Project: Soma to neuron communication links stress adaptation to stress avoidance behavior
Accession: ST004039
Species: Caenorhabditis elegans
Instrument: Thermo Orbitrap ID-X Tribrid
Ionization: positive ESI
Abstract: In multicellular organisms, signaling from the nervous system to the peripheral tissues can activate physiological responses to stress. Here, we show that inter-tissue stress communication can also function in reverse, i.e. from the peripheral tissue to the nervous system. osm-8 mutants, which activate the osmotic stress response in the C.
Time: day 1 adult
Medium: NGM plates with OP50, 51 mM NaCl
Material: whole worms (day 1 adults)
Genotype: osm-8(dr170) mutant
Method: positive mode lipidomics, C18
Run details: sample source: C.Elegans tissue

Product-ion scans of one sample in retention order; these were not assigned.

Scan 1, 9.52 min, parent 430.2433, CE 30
52.6343 100
89.4418 90
296.7818 94

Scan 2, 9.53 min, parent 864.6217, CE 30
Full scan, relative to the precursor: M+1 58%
184.0732 100
806.5678 6

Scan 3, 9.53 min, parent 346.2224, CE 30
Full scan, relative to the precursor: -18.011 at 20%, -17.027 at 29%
50.2318 74
50.9875 100
58.3433 76
136.0291 78

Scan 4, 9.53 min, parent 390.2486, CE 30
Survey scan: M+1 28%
88.1119 19
127.1442 15
149.0235 100
387.8932 17

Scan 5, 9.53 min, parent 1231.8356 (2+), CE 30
623.4989 8
645.4853 100
646.4903 38
647.4968 5
769.4778 56
770.4790 23
828.5479 69
829.5511 37
830.5603 5
2349.7734 5

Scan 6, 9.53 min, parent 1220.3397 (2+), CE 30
184.0732 100
504.3461 6
524.3104 17
645.4860 33
646.4860 7
769.4796 15
770.4781 5
806.5699 11
828.5514 28
829.5546 11

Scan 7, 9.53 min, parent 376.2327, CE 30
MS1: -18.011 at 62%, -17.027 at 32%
127.0758 95
133.3432 100

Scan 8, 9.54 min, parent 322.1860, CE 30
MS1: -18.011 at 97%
136.1968 98
155.9792 100
191.2742 98

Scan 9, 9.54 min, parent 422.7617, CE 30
64.0545 34
86.0966 43
89.0359 40
103.9540 40
136.9250 38
341.1787 100

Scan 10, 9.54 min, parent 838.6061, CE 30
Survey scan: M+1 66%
94.9658 10
154.1644 9
184.0733 100
280.0727 10

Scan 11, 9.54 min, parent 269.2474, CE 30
51.0414 90
82.2102 100

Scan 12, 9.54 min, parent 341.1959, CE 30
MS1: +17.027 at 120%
56.6049 90
59.7380 85
67.3016 95
97.5238 100
116.4602 82
191.0037 82

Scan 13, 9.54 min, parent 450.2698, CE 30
60.0634 96
249.7325 100
357.8358 90

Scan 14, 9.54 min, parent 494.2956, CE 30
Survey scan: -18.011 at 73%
71.1769 86
82.2522 100
123.6404 88
127.0944 79
177.5959 78
268.0308 81

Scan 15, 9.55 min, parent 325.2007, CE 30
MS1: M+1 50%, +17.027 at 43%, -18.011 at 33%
55.9267 70
78.5485 79
127.1752 71
162.8495 100
174.6634 74
188.2518 73

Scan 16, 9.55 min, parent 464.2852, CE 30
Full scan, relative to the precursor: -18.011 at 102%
61.1505 96
94.9137 100
116.7306 86
119.8987 84
333.1015 97

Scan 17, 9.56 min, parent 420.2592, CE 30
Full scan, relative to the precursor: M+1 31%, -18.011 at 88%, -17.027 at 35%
53.0429 80
83.3709 80
83.5940 100
99.0434 82
197.3603 88
253.3548 95
265.3064 74

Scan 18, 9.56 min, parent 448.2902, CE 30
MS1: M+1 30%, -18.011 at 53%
88.1117 100
97.8760 53
121.1009 47
170.1185 46

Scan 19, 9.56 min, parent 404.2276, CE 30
63.9069 79
82.8673 81
88.1114 100
99.0445 81
397.2052 79

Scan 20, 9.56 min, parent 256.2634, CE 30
94.0681 18
111.0442 23
225.2382 16
256.2639 100

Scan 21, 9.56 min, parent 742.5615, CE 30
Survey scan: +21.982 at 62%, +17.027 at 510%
84.1151 24
101.9395 26
184.0741 29
570.5474 100
573.4874 55

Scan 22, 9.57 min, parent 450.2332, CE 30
57.7398 91
66.4216 80
68.3910 91
74.8588 100
120.6014 90
131.6326 82
262.2211 91
268.0201 84
392.1443 86

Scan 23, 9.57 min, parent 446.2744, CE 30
75.0705 55
88.1120 100
387.1031 58
389.2243 57

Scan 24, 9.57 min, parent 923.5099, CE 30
184.0731 100
300.0142 10
301.0147 9
504.3423 8
524.3151 9
806.5632 4
885.8199 3

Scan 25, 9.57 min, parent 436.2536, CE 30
51.9170 34
99.0444 34
121.9144 35
149.0237 100
260.2904 35
286.8039 34
299.0582 37
370.1576 39

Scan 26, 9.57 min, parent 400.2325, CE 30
82.6840 32
88.1121 40
116.6066 27
133.0758 100
167.5396 33
221.3611 27
363.0704 30

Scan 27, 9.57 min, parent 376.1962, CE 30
52.0894 69
52.3985 73
63.3370 77
88.1120 100
102.3542 74
105.8263 75
126.0789 77
142.3291 70

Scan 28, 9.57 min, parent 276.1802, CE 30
74.3817 96
75.4582 91
75.6392 92
78.4844 95
85.6351 93
180.2744 100

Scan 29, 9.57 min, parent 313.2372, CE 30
55.7905 93
63.6046 79
64.4433 85
179.7417 92
204.1581 100
212.2403 78

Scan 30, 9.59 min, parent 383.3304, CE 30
57.9574 17
64.0852 18
191.0352 21
255.2634 21
383.3294 100

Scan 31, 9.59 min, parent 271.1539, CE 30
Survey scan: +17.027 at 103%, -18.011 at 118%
213.8078 100

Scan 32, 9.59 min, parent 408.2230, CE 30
54.1610 80
67.2784 74
87.8162 66
88.1118 100
106.4151 81
178.7967 75
229.0257 79
377.5503 82

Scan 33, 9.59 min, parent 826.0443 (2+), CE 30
184.0728 100
224.1393 18
240.2000 18
504.3453 50
524.3176 60
658.6957 20
741.6384 19
844.5262 23
1231.2545 23
1387.8671 22

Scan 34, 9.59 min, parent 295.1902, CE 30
54.5736 95
187.1996 100

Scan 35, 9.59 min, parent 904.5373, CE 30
265.1103 80
470.0124 75
504.3410 92
622.2820 100
844.5015 99

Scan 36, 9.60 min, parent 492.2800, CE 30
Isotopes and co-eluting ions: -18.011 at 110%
102.1276 100
169.0870 53
232.9256 50
352.2667 46

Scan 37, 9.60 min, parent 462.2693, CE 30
55.4362 100
58.3500 93
65.7202 74
73.4639 80
88.1124 84
445.9299 74

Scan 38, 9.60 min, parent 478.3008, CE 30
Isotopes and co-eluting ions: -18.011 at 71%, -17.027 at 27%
88.1118 100
119.0385 21
303.3449 20
417.7688 22

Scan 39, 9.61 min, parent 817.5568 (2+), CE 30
184.0732 100
524.3135 7
601.5200 6
634.4884 15
645.4851 14
646.4887 7
758.4808 8
769.4751 7
817.5542 8
828.5491 8

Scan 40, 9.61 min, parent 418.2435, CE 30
58.7479 100
104.5056 95
149.6249 92
195.5065 96
259.3199 91

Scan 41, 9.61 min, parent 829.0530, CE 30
146.9816 69
184.0731 3
339.2891 7
487.2196 4
623.5032 11
624.5029 4
645.4848 100
646.4885 48
769.4765 26
770.4787 13

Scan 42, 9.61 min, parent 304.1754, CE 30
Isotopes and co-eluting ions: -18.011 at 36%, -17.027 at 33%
59.2618 88
61.5299 91
62.0082 83
94.3835 95
147.7727 100
193.5549 85
246.9435 84

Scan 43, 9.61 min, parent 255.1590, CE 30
95.9616 84
123.0809 100
162.8333 86
163.9066 73
195.0434 85
237.1848 98

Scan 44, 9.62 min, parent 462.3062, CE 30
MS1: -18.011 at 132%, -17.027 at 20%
62.1926 89
78.1682 100
100.9359 77
110.0313 66
129.2881 96
292.0572 79

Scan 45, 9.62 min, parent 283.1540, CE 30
77.9745 99
105.0246 88
167.9816 84
173.9841 100

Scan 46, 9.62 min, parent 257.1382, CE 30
126.8508 100

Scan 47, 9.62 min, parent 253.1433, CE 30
65.8449 97
66.5283 86
85.8808 91
96.2580 95
102.4689 90
112.7208 94
230.3224 100

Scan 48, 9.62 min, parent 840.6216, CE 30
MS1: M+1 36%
184.0733 100
782.5689 5

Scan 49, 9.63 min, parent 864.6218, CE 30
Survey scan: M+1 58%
184.0731 100
806.5731 6

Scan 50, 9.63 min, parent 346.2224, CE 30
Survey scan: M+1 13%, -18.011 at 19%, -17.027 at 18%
55.0078 100
79.0615 89
143.8346 100
270.9822 96

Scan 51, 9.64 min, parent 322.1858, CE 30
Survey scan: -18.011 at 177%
135.6647 94
154.2039 100
184.6790 78
191.6685 91
206.7553 83
232.1752 79
253.6457 81

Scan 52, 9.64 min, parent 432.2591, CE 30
63.3332 48
82.4394 50
88.1123 100
147.1789 55
205.5076 55
253.4374 61

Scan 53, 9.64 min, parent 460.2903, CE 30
82.0348 82
95.0861 85
119.0846 90
159.0650 99
266.3076 87
449.8593 100

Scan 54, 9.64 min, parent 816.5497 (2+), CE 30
184.0729 27
336.8343 4
611.5051 25
633.4867 100
634.4852 7
645.4924 5
745.4869 5
757.4792 61
787.2570 5
816.5519 53

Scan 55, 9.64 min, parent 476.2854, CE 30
88.1120 100
128.1002 73
246.3030 62
270.3326 70

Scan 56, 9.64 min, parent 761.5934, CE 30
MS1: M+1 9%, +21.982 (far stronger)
129.1432 14
184.0747 19
201.2533 16
266.7618 15
313.8356 15
466.3127 17
508.2704 16
571.5508 49
572.5536 100

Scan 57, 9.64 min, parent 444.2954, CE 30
59.0602 61
88.1122 100
112.8501 46
219.8756 61

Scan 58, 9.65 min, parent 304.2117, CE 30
59.5005 92
68.6394 100
73.6197 83
80.7109 90
87.7351 85
95.7556 90
139.4598 90
190.8965 92
227.5699 88

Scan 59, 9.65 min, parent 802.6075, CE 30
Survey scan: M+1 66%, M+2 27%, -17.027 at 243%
86.0968 7
160.0976 6
184.0732 100
583.7526 6
613.5258 8
619.4687 9
687.4210 6
744.5465 7

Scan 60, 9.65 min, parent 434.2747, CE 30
67.6660 54
88.1120 100
100.5745 47
117.1783 47
127.3679 52
311.2465 47
311.2949 55

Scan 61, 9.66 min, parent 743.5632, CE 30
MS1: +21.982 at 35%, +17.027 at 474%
184.0732 100

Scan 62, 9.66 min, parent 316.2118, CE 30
70.6501 52
80.3082 51
86.0185 57
109.5220 51
111.0441 100
140.2580 53
304.5717 57

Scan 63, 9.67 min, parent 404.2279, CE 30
88.1117 100
97.0647 48
135.0910 40
199.7701 45
398.7600 41

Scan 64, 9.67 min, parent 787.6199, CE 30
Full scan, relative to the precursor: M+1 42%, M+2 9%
95.0856 4
184.0739 11
186.0782 4
198.9752 4
272.2977 5
299.2568 4
346.3346 7
570.5469 100
571.5521 11
572.5598 4

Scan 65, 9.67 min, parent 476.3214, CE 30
59.0604 83
88.1119 100
171.1034 58
286.8984 64
332.3593 65

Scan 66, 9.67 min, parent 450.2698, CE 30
59.0604 54
88.1120 100
106.9103 45
219.0819 43
408.9019 51

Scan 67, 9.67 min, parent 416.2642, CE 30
59.3217 29
64.8173 30
75.3225 30
88.1120 100
89.7012 30
312.5709 29

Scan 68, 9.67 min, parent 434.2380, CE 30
50.9547 81
85.9211 55
88.1124 100
199.9003 67
326.6958 60
360.0886 61

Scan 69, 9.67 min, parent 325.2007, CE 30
50.5092 87
52.6567 80
57.8940 78
121.1027 100
195.3058 85
213.3470 92
278.6550 87
292.7419 80

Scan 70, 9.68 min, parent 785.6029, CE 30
86.0962 4
184.0732 100
185.0764 30
186.0776 23
570.5490 18

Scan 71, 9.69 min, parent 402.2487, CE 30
73.5323 36
88.1118 100
91.5118 40
108.7599 36
143.6404 33
199.7023 36
321.1115 39

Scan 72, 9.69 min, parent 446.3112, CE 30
84.0184 36
88.1119 100
238.2804 30
249.2325 36
339.8378 31

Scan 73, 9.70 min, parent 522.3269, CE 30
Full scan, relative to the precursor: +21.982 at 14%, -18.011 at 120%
223.7687 100
257.3076 85
320.0777 89
333.7172 82

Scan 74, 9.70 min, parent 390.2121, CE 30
71.0855 11
88.1121 12
149.0229 100
167.0347 16

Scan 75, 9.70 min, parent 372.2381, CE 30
52.8021 33
61.6492 31
72.6863 31
76.4084 34
88.1120 100
106.7715 38
188.0014 36

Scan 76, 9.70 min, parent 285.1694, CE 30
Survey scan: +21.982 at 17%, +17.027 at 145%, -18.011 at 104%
52.0785 100

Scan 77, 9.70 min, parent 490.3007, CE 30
74.8980 71
88.1120 100
97.0647 66
341.8988 70
364.0648 60
369.0340 69

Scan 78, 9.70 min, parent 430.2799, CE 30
61.2120 83
69.4723 73
77.3017 100
80.3201 93
85.9903 90
136.5338 70
150.2921 83
170.9814 81
217.0376 88

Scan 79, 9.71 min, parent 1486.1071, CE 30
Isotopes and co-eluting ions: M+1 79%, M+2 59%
184.0732 100
486.1075 5
544.1808 4
568.0931 4
570.5486 8
571.5513 14
572.5526 6
744.5640 6
800.6093 5
943.6105 4

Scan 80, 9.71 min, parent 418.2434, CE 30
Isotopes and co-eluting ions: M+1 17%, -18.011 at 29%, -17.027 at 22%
88.1122 100
263.0811 47
322.4785 60
368.1415 55

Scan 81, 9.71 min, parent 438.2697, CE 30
50.0311 50
89.0595 100
109.0205 53
133.0862 83

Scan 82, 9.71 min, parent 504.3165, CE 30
59.0603 100
88.1116 73
172.0146 55
215.2746 56

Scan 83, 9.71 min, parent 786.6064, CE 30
95.0851 8
184.0731 100
185.0769 20
186.0789 21
198.9747 38
299.2581 10
528.7032 8
569.5407 23
570.5455 88
571.5478 46

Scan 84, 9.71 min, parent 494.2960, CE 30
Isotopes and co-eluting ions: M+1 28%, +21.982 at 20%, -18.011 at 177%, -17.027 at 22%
56.9460 85
67.1800 90
78.2836 79
79.2206 92
86.4707 84
134.9367 78
151.6413 89
398.8040 100

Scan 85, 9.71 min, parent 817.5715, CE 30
86.0964 19
146.9815 100
184.0738 21
601.5136 8
611.4928 7
612.5093 23
633.4858 26
634.4883 79
757.4843 7
758.4774 34

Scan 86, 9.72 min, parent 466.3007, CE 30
62.2058 87
74.2694 82
85.2945 92
137.7069 94
254.7399 100

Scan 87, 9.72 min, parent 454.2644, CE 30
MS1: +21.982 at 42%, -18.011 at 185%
52.8293 85
66.1456 98
121.3343 100
281.3490 91

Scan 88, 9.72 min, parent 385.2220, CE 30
97.0647 84
109.0648 100
203.0467 91
347.3642 89

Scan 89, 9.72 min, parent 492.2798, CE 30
55.5077 72
59.0604 92
88.1123 92
102.1275 100

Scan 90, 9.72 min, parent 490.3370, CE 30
59.0604 63
83.1149 32
88.1119 100
97.0645 37
210.2498 38

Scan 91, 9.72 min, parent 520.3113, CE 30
88.1120 100
102.1273 59
125.0466 62
334.7899 70
442.0443 70

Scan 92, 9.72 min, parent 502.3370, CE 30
88.1121 100
102.1273 56
151.2405 50
217.6809 58
234.2994 59

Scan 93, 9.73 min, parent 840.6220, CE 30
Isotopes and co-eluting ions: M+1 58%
184.0733 100
184.9287 18

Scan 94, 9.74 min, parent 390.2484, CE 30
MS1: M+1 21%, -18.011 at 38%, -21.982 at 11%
57.9199 9
82.0438 10
88.1122 18
97.0656 9
141.0491 9
149.0234 100
167.0352 13
169.0866 13
388.0115 9

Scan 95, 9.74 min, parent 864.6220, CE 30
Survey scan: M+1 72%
184.0734 100
235.1778 6
296.2354 6
498.8746 6

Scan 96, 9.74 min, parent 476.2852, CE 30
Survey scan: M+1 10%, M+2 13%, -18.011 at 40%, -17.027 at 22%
50.9790 80
68.0299 97
88.1120 100
97.0650 98
354.0957 76
417.9518 86
471.9255 93

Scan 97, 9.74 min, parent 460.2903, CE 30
60.4191 48
65.4313 41
88.1118 51
97.5878 46
104.5535 46
119.0858 94
136.3586 49
159.0650 100
184.3695 55

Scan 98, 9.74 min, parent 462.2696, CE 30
84.9571 44
88.1120 100
102.1274 87
304.2932 47

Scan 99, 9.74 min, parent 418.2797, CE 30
74.0906 87
128.0822 87
204.2523 83
300.8531 100

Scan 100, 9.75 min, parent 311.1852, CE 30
58.9433 97
148.1120 100
213.1638 100
